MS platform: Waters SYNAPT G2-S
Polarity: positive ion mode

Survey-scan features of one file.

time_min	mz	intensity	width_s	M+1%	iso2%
0.17	159.957	6.8e2	15	-	-
0.26	121.019	1.1e3	23	-	-
0.34	208.981	1.1e3	21	-	-
0.34	276.907	4.5e2	17	-	-
0.37	258.964	3.6e2	6	-	-
0.44	189.047	4.1e3	3	-	-
0.44	143.042	3.2e3	4	-	-
0.46	131.013	8.0e3	3	-	-
0.46	124.036	4.8e3	3	-	-
0.46	155.969	3.5e3	3	-	-
0.48	291.155	4.2e3	3	-	-
0.49	347.122	6.6e3	3	-	-
0.49	189.160	4.7e3	3	-	-
0.53	395.096	2.0e3	5	-	-
0.53	250.094	1.6e3	4	-	-
0.55	160.097	4.9e3	4	-	-
0.55	689.210	4.6e3	4	-	-
0.55	265.112	2.4e3	7	-	-
0.55	260.053	7.6e2	6	-	-
0.57	152.082	4.6e3	4	-	-
0.57	102.055	4.0e3	4	-	-
0.57	259.140	3.2e3	5	-	-
0.57	125.071	2.9e3	5	-	-
0.57	180.076	2.4e3	4	-	-
0.57	277.089	2.1e3	5	-	-
0.57	293.064	1.7e3	5	-	-
0.57	351.068	1.1e3	5	-	-
0.59	187.108	5.9e3	5	-	-
0.59	245.113	4.5e3	3	-	-
0.59	132.066	4.4e3	5	-	-
0.59	260.091	4.3e3	3	-	-
0.59	156.077	4.2e3	5	-	-
0.59	351.176	3.3e3	3	-	-
0.59	116.107	3.2e3	8	-	-
0.59	260.113	2.7e3	3	-	-
0.59	112.076	2.2e3	3	-	-
0.59	186.076	2.1e3	4	-	-
0.59	318.129	1.9e3	3	-	-
0.59	247.130	1.9e3	3	-	-
0.59	170.081	1.8e3	3	-	-
0.59	258.145	1.7e3	4	-	-
0.59	176.128	1.7e3	5	-	-
0.59	147.112	1.5e3	6	-	-
0.59	222.941	1.2e3	4	-	-
0.59	214.082	1.2e3	4	-	-
0.59	291.129	1.1e3	5	-	-
0.59	246.135	9.4e2	5	-	-
0.59	232.118	8.4e2	12	-	-
0.59	276.117	7.7e2	10	-	-
0.59	206.103	6.9e2	5	-	-
0.59	184.073	6.3e2	4	-	-
0.61	231.171	7.9e3	3	-	-
0.61	141.066	7.8e3	7	-	-
0.61	124.087	7.8e3	4	-	-
0.61	287.140	6.8e3	4	-	-
0.61	128.107	6.8e3	4	-	-
0.61	166.098	6.4e3	4	-	-
0.61	170.092	6.2e3	4	-	-
0.61	333.163	3.3e3	4	-	-
0.61	239.139	3.1e3	3	-	-
0.61	194.093	2.9e3	4	-	-
0.61	291.155	2.8e3	4	-	-
0.61	216.098	1.9e3	4	-	-
0.61	174.887	1.6e3	5	-	-
0.61	192.033	1.3e3	8	-	-
0.61	255.134	1.2e3	11	-	-
0.61	227.065	1.1e3	5	-	-
0.61	228.048	1.1e3	4	-	-
0.61	158.027	9.6e2	6	-	-
0.61	867.237	9.4e2	5	-	-
0.61	244.092	6.9e2	9	-	-
0.61	220.081	5.9e2	7	-	-
0.61	216.086	4.7e2	4	-	-
0.63	217.155	6.1e3	5	-	-
0.63	172.061	6.0e3	4	-	-
0.63	186.022	5.7e3	7	-	-
0.63	101.060	5.5e3	4	-	-
0.63	252.972	4.6e3	5	-	-
0.63	130.123	4.2e3	6	-	-
0.63	268.946	3.7e3	5	-	-
0.63	313.052	3.7e3	5	-	-
0.63	261.144	3.6e3	3	-	-
0.63	133.061	3.5e3	3	-	-
0.63	129.066	2.5e3	7	-	-
0.63	236.999	1.7e3	9	-	-
0.63	444.987	1.5e3	4	-	-
0.63	247.078	1.2e3	5	-	-
0.63	232.028	1.1e3	6	-	-
0.63	172.108	9.3e2	6	-	-
0.63	200.128	7.7e2	7	-	-
0.63	484.931	7.3e2	4	-	-
0.63	201.124	4.9e2	4	-	-
0.64	136.062	7.2e3	3	-	-
0.64	165.102	6.7e3	4	-	-
0.64	152.057	5.6e3	3	-	-
0.64	121.040	5.6e3	6	-	-
0.64	446.975	2.4e3	4	-	-
0.64	391.027	1.6e3	4	-	-
0.64	111.055	1.5e3	4	-	-
0.64	148.097	6.3e2	13	-	-
0.66	171.077	6.6e3	4	-	-
0.66	393.983	6.3e3	4	-	-
0.66	199.042	5.7e3	4	-	-
0.66	341.047	5.3e3	5	-	-
0.66	258.097	3.9e3	4	-	-
0.66	391.010	3.9e3	9	-	-
0.66	195.076	3.1e3	4	-	-
0.66	248.113	3.0e3	5	-	-
0.66	389.019	2.8e3	4	-	-
0.66	212.007	2.2e3	4	-	-
0.66	139.097	2.0e3	7	-	-
0.66	273.155	2.0e3	5	-	-
0.66	111.008	1.8e3	6	-	-
0.66	437.974	1.6e3	6	-	-
0.66	438.980	1.6e3	6	-	-
0.66	319.024	1.3e3	8	-	-
0.66	126.022	7.1e2	9	-	-
0.66	202.071	4.8e2	7	-	-
0.68	250.038	6.5e3	9	-	-
0.68	154.098	5.7e3	5	-	-
0.68	543.131	5.2e3	3	-	-
0.68	429.079	4.1e3	4	22	-
0.68	527.157	4.0e3	3	-	-
0.68	253.080	3.6e3	3	-	-
0.68	160.060	3.0e3	5	-	-
0.68	409.074	3.0e3	7	-	-
0.68	204.033	2.9e3	9	-	-
0.68	314.085	2.3e3	4	-	-
0.68	413.105	2.2e3	6	-	-
0.68	269.054	2.1e3	4	-	-
0.68	276.108	2.1e3	7	-	-
0.68	238.072	2.0e3	16	-	-
0.68	286.092	1.8e3	9	-	-
0.68	194.047	1.5e3	12	-	-
0.68	287.136	1.4e3	7	-	-
0.68	182.045	6.5e2	4	-	-
0.68	127.039	6.0e2	4	-	-
0.68	363.068	5.8e2	7	-	-
0.68	223.074	5.7e2	7	-	-
0.68	408.150	5.5e2	6	-	-
0.69	200.103	8.2e3	6	-	-
0.69	179.045	7.3e3	3	-	-
0.69	157.098	6.7e3	4	-	-
0.69	283.041	6.4e3	6	-	-
0.69	342.118	6.1e3	6	-	-
0.69	269.074	4.7e3	5	-	-
0.69	305.135	3.5e3	4	-	-
0.69	189.123	3.4e3	4	-	-
0.69	198.038	2.8e3	4	-	-
0.69	156.077	2.8e3	6	-	-
0.69	175.119	2.4e3	4	-	-
0.69	178.087	2.1e3	7	-	-
0.69	148.040	1.7e3	4	-	-
0.69	190.107	1.1e3	12	-	-
0.69	181.061	1.0e3	5	-	-
0.69	274.093	9.9e2	7	-	-
0.69	229.082	7.9e2	10	-	-
0.69	136.039	7.5e2	11	-	-
0.69	289.140	7.3e2	6	-	-
0.71	331.161	7.5e3	3	-	-
0.71	121.040	7.2e3	6	-	-
0.71	142.086	6.5e3	3	-	-
0.71	168.066	6.1e3	3	-	-
0.71	302.087	5.5e3	4	-	-
0.71	351.159	4.6e3	4	-	-
0.71	154.050	4.6e3	4	-	-
0.71	219.134	4.4e3	6	-	-
0.71	145.050	4.3e3	5	-	-
0.71	112.051	4.1e3	3	-	-
0.71	172.097	4.0e3	4	-	-
0.71	223.108	4.0e3	4	-	-
0.71	154.086	3.7e3	5	-	-
0.71	156.102	3.3e3	4	-	-
0.71	203.139	3.1e3	5	-	-
0.71	242.113	2.6e3	6	-	-
0.71	196.108	2.5e3	5	-	-
0.71	185.092	2.4e3	8	-	-
0.71	141.041	1.9e3	4	-	-
0.71	137.060	1.7e3	4	-	-
0.71	200.092	1.7e3	11	-	-
0.71	108.045	1.5e3	8	-	-
0.71	307.080	1.4e3	4	-	-
0.71	288.107	1.3e3	7	-	-
0.71	348.070	1.3e3	8	-	-
0.71	185.129	1.3e3	4	-	-
0.71	300.120	1.1e3	11	-	-
0.71	359.159	1.1e3	6	-	-
0.71	240.087	8.2e2	7	-	-
0.71	317.170	7.1e2	6	-	-
0.71	134.081	7.1e2	11	-	-
0.71	239.103	6.8e2	11	-	-
0.71	243.100	4.5e2	7	-	-
0.71	315.155	4.2e2	12	-	-
0.73	156.066	7.9e3	4	-	-
0.73	364.063	7.0e3	5	-	-
0.73	155.082	6.6e3	7	-	-
0.73	138.055	6.1e3	5	-	-
0.73	424.182	5.0e3	3	-	-
0.73	122.024	4.6e3	12	-	-
0.73	244.118	4.5e3	4	-	-
0.73	215.139	4.3e3	5	-	-
0.73	137.046	3.8e3	3	-	-
0.73	240.134	3.1e3	4	-	-
0.73	216.123	3.0e3	3	-	-
0.73	124.040	2.9e3	3	-	-
0.73	365.143	2.8e3	4	-	-
0.73	186.113	2.7e3	6	-	-
0.73	408.053	2.7e3	5	-	-
0.73	381.117	2.6e3	4	-	-
0.73	393.100	2.5e3	7	-	-
0.73	280.139	2.4e3	7	-	-
0.73	272.113	2.4e3	7	-	-
0.73	112.087	2.1e3	6	-	-
0.73	140.034	2.1e3	13	-	-
0.73	375.150	1.8e3	4	-	-
0.73	127.087	1.5e3	10	-	-
0.73	319.161	1.5e3	9	-	-
0.73	234.134	1.1e3	7	-	-
0.73	453.124	1.0e3	5	-	-
0.73	274.129	1.0e3	9	-	-
0.73	187.072	8.9e2	9	-	-
0.73	348.129	8.2e2	6	-	-
0.73	197.081	8.1e2	12	-	-
0.73	203.103	7.5e2	10	-	-
0.73	359.192	7.2e2	5	-	-
0.75	144.066	6.2e3	4	-	-
0.75	289.055	5.4e3	5	-	-
0.75	112.040	4.3e3	5	-	-
0.75	264.053	4.2e3	7	-	-
0.75	135.028	2.5e3	5	-	-
0.75	226.070	2.0e3	6	-	-
0.75	353.084	1.9e3	6	-	-
0.75	186.076	1.8e3	5	-	-
0.75	146.081	1.7e3	6	-	-
0.75	188.092	1.6e3	14	-	-
0.75	159.030	7.0e2	8	-	-
0.76	241.130	4.9e3	5	-	-
0.76	124.076	4.8e3	4	-	-
0.76	367.075	4.7e3	3	-	-
0.76	162.058	4.1e3	4	-	-
0.76	152.035	4.0e3	4	-	-
0.76	122.060	4.0e3	6	-	-
0.76	208.064	3.8e3	6	-	-
0.76	102.055	2.9e3	7	-	-
0.76	110.060	2.9e3	4	-	-
0.76	172.061	2.3e3	5	-	-
0.76	246.108	2.2e3	5	-	-
0.76	533.220	2.2e3	4	-	-
0.76	148.061	2.2e3	4	-	-
0.76	246.097	1.7e3	4	-	-
0.76	179.118	1.7e3	6	-	-
0.76	202.053	1.3e3	4	-	-
0.76	162.076	1.3e3	4	-	-
0.76	354.118	7.2e2	8	-	-
0.76	243.134	5.9e2	11	-	-
0.78	224.091	6.4e3	6	-	-
0.78	127.061	4.1e3	6	-	-
0.78	244.130	9.9e2	11	-	-
0.78	132.066	5.1e2	9	-	-
0.80	342.118	8.0e3	7	-	-
0.80	152.071	5.9e3	6	-	-
0.80	233.113	4.0e3	6	-	-
0.80	192.102	4.0e3	6	-	-
0.80	256.069	3.3e3	5	-	-
0.80	135.005	3.3e3	5	-	-
0.80	316.103	3.2e3	6	-	-
0.80	180.102	3.1e3	5	-	-
0.80	220.129	3.0e3	5	-	-
0.80	334.113	2.8e3	4	-	-
0.80	186.023	2.7e3	5	-	-
0.80	423.191	2.7e3	4	-	-
0.80	134.060	2.6e3	5	-	-
0.80	182.048	2.5e3	5	-	-
0.80	378.019	2.1e3	3	-	-
0.80	150.979	1.5e3	3	-	-
0.80	177.033	1.1e3	5	-	-
0.80	246.042	1.1e3	9	-	-
0.80	303.118	9.6e2	8	-	-
0.80	292.139	9.2e2	5	-	-
0.80	237.036	8.8e2	7	-	-
0.80	260.126	8.8e2	11	-	-
0.81	443.116	7.1e3	5	-	-
0.81	158.129	6.7e3	7	-	-
0.81	459.089	6.7e3	5	-	-
0.81	517.095	6.6e3	4	-	-
0.81	496.166	5.2e3	4	-	-
0.81	201.087	5.1e3	6	-	-
0.81	501.121	5.0e3	4	-	-
0.81	113.071	4.8e3	5	-	-
0.81	171.113	4.2e3	4	-	-
0.81	274.103	4.0e3	6	-	-
0.81	115.087	3.6e3	8	-	-
0.81	370.074	3.6e3	5	-	-
0.81	227.091	3.5e3	5	-	-
0.81	372.999	3.0e3	5	-	-
0.81	262.093	2.8e3	5	-	-
0.81	334.140	2.7e3	6	-	-
0.81	218.113	2.3e3	5	-	-
0.81	199.021	2.2e3	6	-	-
0.81	203.049	2.0e3	6	-	-
0.81	209.081	1.8e3	4	-	-
0.81	177.055	1.7e3	4	-	-
0.81	282.098	1.5e3	5	-	-
0.81	216.087	1.2e3	7	-	-
0.81	184.097	1.2e3	17	-	-
0.81	197.006	1.1e3	5	-	-
0.81	298.052	1.1e3	18	-	-
0.81	354.987	9.5e2	6	-	-
0.81	272.074	6.1e2	9	-	-
0.84	213.124	8.1e3	14	-	-
0.84	398.069	5.5e3	7	-	-
0.84	227.102	4.3e3	13	-	-
0.84	243.098	4.0e3	8	-	-
0.84	166.049	3.9e3	5	-	-
0.84	165.065	3.4e3	4	-	-
0.84	253.082	2.5e3	7	-	-
0.84	199.108	2.3e3	5	-	-
0.84	319.095	2.0e3	6	-	-
0.84	231.145	1.9e3	8	-	-
0.84	241.081	1.7e3	14	-	-
0.84	210.077	1.5e3	7	-	-
0.84	617.241	1.3e3	7	-	-
0.84	228.069	1.2e3	5	-	-
0.84	306.155	1.1e3	7	-	-
0.84	212.091	1.1e3	16	-	-
0.84	309.058	9.3e2	6	-	-
0.84	372.128	8.2e2	8	-	-
0.84	153.103	6.2e2	11	-	-
0.84	178.050	6.1e2	7	-	-
0.86	124.040	7.8e3	5	-	-
0.86	200.038	7.4e3	5	-	-
0.86	245.150	6.1e3	5	-	-
0.86	218.048	5.2e3	5	-	-
0.86	184.060	4.1e3	6	-	-
0.86	217.118	3.5e3	6	-	-
0.86	208.062	3.1e3	6	-	-
0.86	420.197	3.1e3	5	-	-
0.86	275.160	2.1e3	6	-	-
0.86	275.008	2.0e3	3	-	-
0.86	180.113	1.9e3	3	-	-
0.86	220.061	1.8e3	8	-	-
0.86	288.118	1.7e3	11	-	-
0.86	204.087	1.7e3	8	-	-
0.86	156.981	1.6e3	3	-	-
0.86	379.045	1.6e3	3	-	-
0.86	257.113	1.2e3	16	-	-
0.86	559.234	9.4e2	10	-	-
0.86	221.034	8.5e2	5	-	-
0.86	149.060	8.3e2	4	-	-
0.86	472.143	7.1e2	9	-	-
0.86	358.113	6.9e2	11	-	-
0.88	147.044	8.0e3	3	-	-
0.88	383.095	7.1e3	4	-	-
0.88	399.068	6.1e3	6	-	-
0.88	326.123	5.6e3	4	-	-
0.88	167.071	5.4e3	6	-	-
0.88	164.057	3.8e3	6	-	-
0.88	223.108	3.4e3	7	-	-
0.88	138.092	3.3e3	6	-	-
0.88	191.037	3.2e3	4	-	-
0.88	220.083	3.1e3	5	-	-
0.88	284.025	2.8e3	9	-	-
0.88	119.017	2.5e3	3	-	-
0.88	100.076	1.7e3	8	-	-
0.88	152.080	1.1e3	7	-	-
0.88	275.124	9.3e2	8	-	-
0.88	308.114	8.3e2	4	-	-
0.88	202.071	7.1e2	7	-	-
0.88	135.044	6.2e2	7	-	-
0.89	215.104	5.6e3	4	-	-
0.89	289.140	5.6e3	4	-	-
0.89	225.085	3.9e3	4	-	-
0.89	354.079	3.3e3	4	-	-
0.89	370.053	2.7e3	4	-	-
0.89	143.082	2.5e3	4	-	-
0.89	214.119	2.4e3	9	-	-
0.89	332.098	2.0e3	6	-	-
0.89	347.156	1.9e3	5	-	-
0.89	197.093	1.5e3	5	-	-
0.89	118.087	8.9e2	8	-	-
0.89	242.063	7.1e2	8	-	-
0.89	359.154	6.4e2	12	-	-
0.91	160.076	8.1e3	3	-	-
0.91	216.032	7.9e3	4	-	-
0.91	343.161	3.6e3	4	-	-
0.91	143.034	2.8e3	5	-	-
0.91	212.103	2.4e3	5	-	-
0.91	223.021	2.0e3	4	-	-
0.91	400.084	1.9e3	4	-	-
0.91	176.092	1.8e3	6	-	-
0.91	226.107	1.6e3	4	-	-
0.91	125.024	9.9e2	5	-	-
0.91	318.077	9.3e2	5	-	-
0.93	113.024	6.7e3	6	-	-
0.93	293.122	4.3e3	4	-	-
0.93	298.061	2.5e3	4	-	-
0.93	227.139	2.3e3	6	-	-
0.93	338.088	2.2e3	4	-	-
0.93	329.146	2.2e3	5	-	-
0.93	134.082	2.1e3	4	-	-
